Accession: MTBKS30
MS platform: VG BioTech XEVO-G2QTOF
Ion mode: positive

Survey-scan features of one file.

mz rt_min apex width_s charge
158.002 2.51 4.1e2 4 -
707.182 2.51 5.1e2 1 1
179.032 2.51 4.0e2 1 -
481.196 2.51 3.4e2 1 -
397.198 2.51 4.7e2 1 1
762.102 2.51 3.2e2 1 1
327.103 2.51 3.1e2 1 -
202.952 2.51 6.2e2 1 -
706.162 2.52 3.2e2 2 -
709.188 2.53 6.6e2 1 -
171.990 2.53 3.6e2 2 -
235.144 2.53 4.3e2 1 -
179.037 2.53 3.0e2 1 -
141.958 2.54 5.9e2 6 -
113.963 2.54 3.4e2 1 -
146.117 2.54 3.1e2 2 -
355.097 2.54 4.0e2 1 -
202.953 2.54 3.9e2 1 -
186.959 2.55 4.0e2 1 -
171.993 2.57 3.5e2 4 -
355.102 2.58 3.5e2 1 -
163.041 2.58 5.5e2 1 -
186.957 2.58 4.7e2 4 -
515.119 2.58 4.4e2 2 -
110.020 2.59 5.1e2 5 -
158.003 2.59 4.7e2 5 -
113.962 2.60 3.4e2 4 -
98.984 2.60 3.6e2 1 -
128.950 2.60 8.1e2 8 -
169.977 2.61 4.5e2 3 -
202.948 2.63 3.6e2 3 -
760.105 2.65 5.6e2 1 -
193.071 2.65 8.0e2 2 -
762.113 2.65 8.0e2 1 -
180.042 2.65 3.1e2 1 -
763.121 2.65 6.6e2 1 -
157.049 2.65 5.7e2 3 -
148.059 2.65 3.6e2 2 -
147.066 2.66 4.2e2 1 -
760.093 2.66 6.9e2 1 -
288.014 2.66 6.2e2 1 -
551.121 2.66 5.5e2 1 -
761.110 2.66 5.0e2 2 -
498.012 2.66 3.4e2 2 -
129.055 2.66 3.3e2 4 -
180.038 2.66 5.7e2 2 -
760.109 2.66 3.2e2 1 -
335.081 2.67 4.4e2 1 -
308.093 2.67 3.3e2 1 -
709.186 2.67 3.0e2 2 1
1114.200 2.67 5.6e2 1 -
288.019 2.67 6.9e2 3 -
551.124 2.67 4.9e2 4 -
1087.254 2.67 3.7e2 0 -
709.200 2.67 3.7e2 2 -
1119.221 2.67 5.8e2 1 -
325.086 2.67 8.3e2 1 -
709.206 2.68 3.4e2 1 -
183.064 2.68 7.7e2 3 -
1118.188 2.68 5.0e2 1 -
266.156 2.68 4.9e2 2 -
1472.280 2.68 3.3e2 1 1
323.053 2.68 3.5e2 2 -
1061.281 2.68 3.2e2 1 1
1470.283 2.68 3.2e2 2 -
157.046 2.69 4.2e2 1 -
516.121 2.69 4.1e2 1 -
370.110 2.69 3.4e2 1 -
1115.170 2.69 5.5e2 1 -
500.124 2.69 5.2e2 1 -
177.054 2.69 3.5e2 2 -
395.059 2.69 5.3e2 1 -
709.198 2.69 6.9e2 2 -
326.093 2.69 3.2e2 1 -
135.043 2.70 6.1e2 4 -
689.170 2.70 5.8e2 1 -
157.049 2.70 3.5e2 4 -
139.038 2.70 4.3e2 4 -
1118.226 2.70 8.1e2 1 1
141.959 2.70 4.5e2 1 -
377.088 2.70 3.7e2 1 -
551.117 2.70 3.7e2 1 -
146.030 2.70 3.5e2 2 -
869.197 2.70 3.4e2 3 1
708.201 2.70 3.1e2 1 -
707.188 2.71 6.8e2 1 -
691.175 2.71 3.3e2 1 -
395.056 2.71 4.7e2 1 -
728.168 2.71 4.5e2 1 -
1114.216 2.71 3.7e2 1 -
450.049 2.71 3.1e2 1 -
601.089 2.71 6.1e2 2 -
307.080 2.71 5.4e2 4 -
377.078 2.71 4.2e2 1 -
1119.189 2.71 3.9e2 1 -
516.114 2.71 3.2e2 1 -
1114.173 2.71 4.3e2 1 -
182.053 2.71 4.7e2 2 -
1472.312 2.71 4.6e2 2 -
1470.305 2.71 3.2e2 1 -
408.016 2.72 4.6e2 1 -
1470.272 2.72 3.6e2 1 1
401.162 2.72 3.3e2 1 -
728.171 2.73 4.0e2 1 1
551.115 2.73 3.5e2 1 -
110.022 2.73 3.8e2 1 -
747.151 2.73 3.2e2 1 -
335.075 2.73 7.3e2 5 -
1114.175 2.73 3.8e2 1 -
307.170 2.73 7.9e2 1 -
335.079 2.73 5.9e2 2 -
709.197 2.73 4.5e2 1 -
265.149 2.74 4.3e2 1 -
551.120 2.74 3.4e2 1 2
111.044 2.74 3.2e2 1 -
1116.213 2.74 7.6e2 1 -
408.011 2.74 6.6e2 1 -
691.186 2.74 7.7e2 3 -
601.084 2.74 5.2e2 2 -
287.114 2.74 7.6e2 2 -
498.006 2.74 7.0e2 2 1
288.019 2.75 6.5e2 1 -
354.094 2.75 7.2e2 2 -
335.073 2.75 5.3e2 1 -
498.012 2.75 4.5e2 3 -
515.119 2.75 3.9e2 1 -
141.961 2.75 3.9e2 1 -
287.117 2.76 7.9e2 2 1
179.031 2.76 6.3e2 1 -
709.204 2.76 4.2e2 1 -
308.087 2.76 4.0e2 2 -
288.015 2.76 5.1e2 3 -
408.009 2.77 3.9e2 2 -
351.068 2.77 3.3e2 2 -
394.061 2.77 4.1e2 0 -
145.027 2.77 3.6e2 1 -
165.045 2.77 4.4e2 1 -
354.090 2.78 5.1e2 1 -
202.949 2.78 4.5e2 4 -
169.975 2.79 4.2e2 1 -
162.051 2.79 3.7e2 1 -
559.192 2.80 6.7e2 1 1
162.054 2.80 4.6e2 2 -
159.090 2.80 4.0e2 1 -
113.964 2.80 3.3e2 1 -
192.068 2.80 4.1e2 1 -
111.019 2.80 3.2e2 4 -
209.090 2.80 4.6e2 1 -
192.064 2.81 5.7e2 1 -
393.053 2.81 4.9e2 0 -
186.956 2.81 3.5e2 2 -
209.094 2.81 3.3e2 2 -
281.100 2.81 3.2e2 1 -
325.097 2.81 3.3e2 1 1
182.984 2.81 3.6e2 3 -
158.002 2.82 5.1e2 3 -
159.092 2.82 3.2e2 1 -
393.057 2.82 5.7e2 2 -
190.084 2.82 4.0e2 3 -
141.958 2.83 4.6e2 2 -
137.060 2.83 4.3e2 1 -
113.963 2.83 3.6e2 2 -
393.061 2.84 4.8e2 1 -
190.087 2.84 3.3e2 1 -
171.989 2.85 3.1e2 1 -
179.034 2.86 6.5e2 2 -
171.992 2.87 3.3e2 1 -
186.955 2.87 4.0e2 2 -
164.038 2.87 4.8e2 1 -
111.020 2.87 4.6e2 1 -
128.950 2.87 6.1e2 8 -
393.056 2.88 3.3e2 1 1
164.042 2.88 4.4e2 1 -
775.221 2.88 3.6e2 2 -
775.235 2.89 3.4e2 2 -
177.054 2.89 3.3e2 2 -
202.952 2.89 4.5e2 3 -
169.981 2.89 3.4e2 1 -
190.084 2.90 3.3e2 1 -
308.090 2.90 3.1e2 1 -
465.087 2.91 4.0e2 1 -
182.984 2.92 3.4e2 4 -
775.196 2.92 5.1e2 1 -
128.947 2.92 5.3e2 1 -
627.138 2.92 3.2e2 1 -
611.157 2.92 3.1e2 1 -
627.160 2.94 5.4e2 3 -
465.107 2.94 6.8e2 2 -
465.093 2.94 4.4e2 1 -
465.101 2.96 3.5e2 1 -
186.958 2.96 3.4e2 2 -
164.044 2.96 4.6e2 2 -
355.110 2.96 4.4e2 2 -
202.950 2.97 4.8e2 4 -
172.076 2.97 3.4e2 1 -
190.084 2.98 3.5e2 2 -
154.991 2.98 3.7e2 1 -
141.960 2.98 4.4e2 1 -
111.020 2.99 5.0e2 4 -
110.019 2.99 5.5e2 18 -
355.098 2.99 3.5e2 1 -
169.976 2.99 5.5e2 4 -
180.102 3.00 4.6e2 2 -
141.957 3.00 3.7e2 2 -
130.966 3.00 7.6e2 3 -
190.084 3.00 3.2e2 1 -
171.995 3.00 4.2e2 1 -
186.955 3.01 4.0e2 3 -
169.976 3.01 5.4e2 2 -
773.199 3.01 3.4e2 1 -
172.076 3.01 3.0e2 1 -
190.084 3.02 3.1e2 1 -
325.044 3.03 3.2e2 1 -
130.160 3.03 4.9e2 1 3
186.957 3.03 4.0e2 1 -
795.169 3.03 4.8e2 1 -
377.063 3.04 7.0e2 2 -
207.065 3.04 3.6e2 1 -
169.979 3.04 3.3e2 1 -
405.125 3.04 3.2e2 3 -
339.108 3.04 7.3e2 1 -
405.137 3.04 3.6e2 1 -
319.149 3.04 4.1e2 2 -
120.043 3.05 3.3e2 1 -
596.158 3.05 3.4e2 1 -
182.982 3.05 3.1e2 1 -
612.168 3.05 6.6e2 2 1
171.992 3.05 3.3e2 3 -
202.952 3.06 3.2e2 2 -
130.160 3.06 3.2e2 1 -
175.146 3.07 4.2e2 1 -
113.964 3.07 3.1e2 2 -
400.159 3.07 3.4e2 1 1
595.162 3.08 5.4e2 1 1
759.238 3.08 7.5e2 0 -
354.095 3.08 5.4e2 2 -
181.049 3.08 7.1e2 3 -
181.086 3.09 5.8e2 1 -
454.016 3.09 3.4e2 2 -
357.111 3.09 3.7e2 2 -
190.086 3.09 3.5e2 4 -
354.089 3.10 6.0e2 1 -
498.003 3.10 3.2e2 1 -
353.084 3.10 6.4e2 0 -
169.977 3.11 4.5e2 5 -
353.083 3.12 3.8e2 2 -
356.107 3.12 6.3e2 2 -
202.952 3.12 3.7e2 6 -
186.959 3.12 3.6e2 2 -
365.071 3.12 6.5e2 2 -
131.070 3.15 7.0e2 2 -
450.110 3.15 4.7e2 3 -
353.088 3.15 3.2e2 3 -
795.175 3.16 4.1e2 1 -
171.994 3.16 3.4e2 5 -
365.064 3.16 7.7e2 2 -
595.186 3.16 3.7e2 1 -
449.117 3.17 7.5e2 2 -
319.116 3.17 3.8e2 2 -
165.056 3.17 8.2e2 1 -
760.212 3.17 3.7e2 1 -
186.956 3.18 3.9e2 2 -
759.217 3.20 4.9e2 1 -
112.017 3.20 3.2e2 1 -
179.061 3.20 4.2e2 2 -
182.985 3.20 3.6e2 2 -
758.250 3.21 3.9e2 1 -
512.018 3.21 3.4e2 1 -
368.109 3.22 7.9e2 3 -
145.028 3.22 6.4e2 3 -
414.180 3.22 3.1e2 1 -
319.124 3.22 3.6e2 1 -
355.094 3.23 3.3e2 1 -
414.174 3.23 4.0e2 3 -
319.133 3.24 4.9e2 1 -
368.117 3.24 5.2e2 1 -
757.204 3.24 6.0e2 1 1
127.072 3.24 3.3e2 2 -
368.102 3.24 3.2e2 1 -
202.951 3.24 3.7e2 1 -
368.113 3.25 3.9e2 1 -
319.122 3.25 3.2e2 0 -
441.117 3.26 6.3e2 2 -
757.216 3.26 6.5e2 1 1
127.075 3.27 4.0e2 5 -
202.953 3.27 3.7e2 1 -
157.999 3.27 3.1e2 1 -
202.948 3.27 3.3e2 3 -
420.184 3.28 5.6e2 3 -
130.966 3.28 8.0e2 5 -
128.950 3.30 6.8e2 4 -
441.112 3.30 4.5e2 1 -
374.146 3.30 4.4e2 0 -
141.958 3.30 3.6e2 5 -
171.992 3.30 3.7e2 1 -
757.206 3.30 4.2e2 0 -
202.951 3.30 3.4e2 2 -
147.046 3.31 3.5e2 2 -
182.987 3.32 3.7e2 1 -
355.104 3.33 3.1e2 1 -
291.173 3.34 8.2e2 1 -
196.065 3.34 3.6e2 1 -
375.061 3.34 3.5e2 1 -
171.019 3.34 3.2e2 1 -
178.058 3.35 3.9e2 5 -
395.073 3.36 7.2e2 4 -
202.952 3.36 4.2e2 1 -
158.002 3.36 5.1e2 3 -
182.987 3.36 3.1e2 2 -
175.144 3.37 3.2e2 1 -
186.956 3.38 4.9e2 2 -
141.959 3.38 3.1e2 1 -
427.169 3.38 3.0e2 2 -
179.035 3.39 3.2e2 1 -
112.017 3.39 3.7e2 1 -
153.091 3.40 3.1e2 1 -
171.991 3.40 3.5e2 1 -
263.140 3.40 3.2e2 1 -
425.077 3.40 4.3e2 1 -
186.951 3.41 3.6e2 2 -
425.085 3.41 4.9e2 2 -
128.950 3.41 6.1e2 1 -
202.953 3.41 3.6e2 1 -
202.951 3.43 3.4e2 1 -
240.154 3.44 3.6e2 1 -
195.065 3.44 6.5e2 2 -
240.162 3.44 3.5e2 1 -
171.995 3.45 4.0e2 1 -
182.985 3.45 3.1e2 1 -
169.976 3.46 5.5e2 6 -
202.953 3.46 3.4e2 2 -
215.074 3.50 5.1e2 2 -
141.957 3.50 3.5e2 1 -
158.002 3.50 4.0e2 5 -
202.950 3.51 3.3e2 5 -
169.975 3.51 5.1e2 1 -
171.993 3.52 3.3e2 2 -
186.958 3.53 3.1e2 1 -
128.948 3.53 4.4e2 1 -
158.003 3.54 5.4e2 2 -
186.955 3.54 4.4e2 1 -
186.958 3.55 4.2e2 1 -
112.018 3.56 3.4e2 2 -
337.091 3.56 4.1e2 2 -
128.950 3.57 5.8e2 11 -
186.954 3.57 3.3e2 1 -
169.977 3.58 4.8e2 6 -
486.108 3.58 3.2e2 1 -
485.105 3.59 8.5e2 3 -
153.054 3.59 5.7e2 2 -
169.975 3.59 4.6e2 1 -
186.955 3.60 5.0e2 1 -
186.961 3.60 3.7e2 1 -
202.948 3.60 3.5e2 3 -
182.985 3.60 3.0e2 1 -
141.056 3.60 4.9e2 2 -
171.993 3.61 3.5e2 5 -
141.054 3.62 3.8e2 1 -
202.950 3.62 3.1e2 1 -
186.956 3.63 5.1e2 2 -
112.018 3.64 3.1e2 4 -
141.090 3.64 6.3e2 3 -
158.000 3.64 4.0e2 2 -
177.055 3.67 5.1e2 3 -
169.976 3.67 5.1e2 3 -
443.298 3.67 4.6e2 2 -
159.041 3.67 4.8e2 3 -
159.045 3.68 5.2e2 3 -
112.017 3.68 3.8e2 1 -
172.097 3.68 4.0e2 1 -
932.244 3.69 3.4e2 6 -
182.984 3.70 3.2e2 7 -
172.095 3.70 3.7e2 2 -
202.950 3.70 3.4e2 1 -
235.177 3.71 3.8e2 1 -
455.126 3.71 3.8e2 2 -
434.199 3.71 5.5e2 1 -
128.106 3.72 5.4e2 3 -
455.133 3.72 5.2e2 1 -
112.017 3.73 4.0e2 2 -
934.261 3.73 5.9e2 1 1
171.993 3.74 3.2e2 1 -
434.150 3.77 3.7e2 1 -
934.251 3.77 6.8e2 1 -
202.952 3.77 3.6e2 1 -
434.140 3.77 5.6e2 1 -
259.080 3.77 4.4e2 1 -
933.248 3.78 6.6e2 2 -
440.248 3.78 7.2e2 2 -
158.000 3.78 3.8e2 1 -
417.171 3.78 3.5e2 1 -
224.164 3.78 3.5e2 1 -
259.083 3.79 4.4e2 1 -
449.105 3.79 4.6e2 1 1
127.039 3.79 3.7e2 2 -
449.113 3.79 3.1e2 1 -
145.048 3.79 3.5e2 2 -
295.097 3.80 4.0e2 1 -
933.279 3.81 8.0e2 2 -
434.155 3.81 3.1e2 1 -
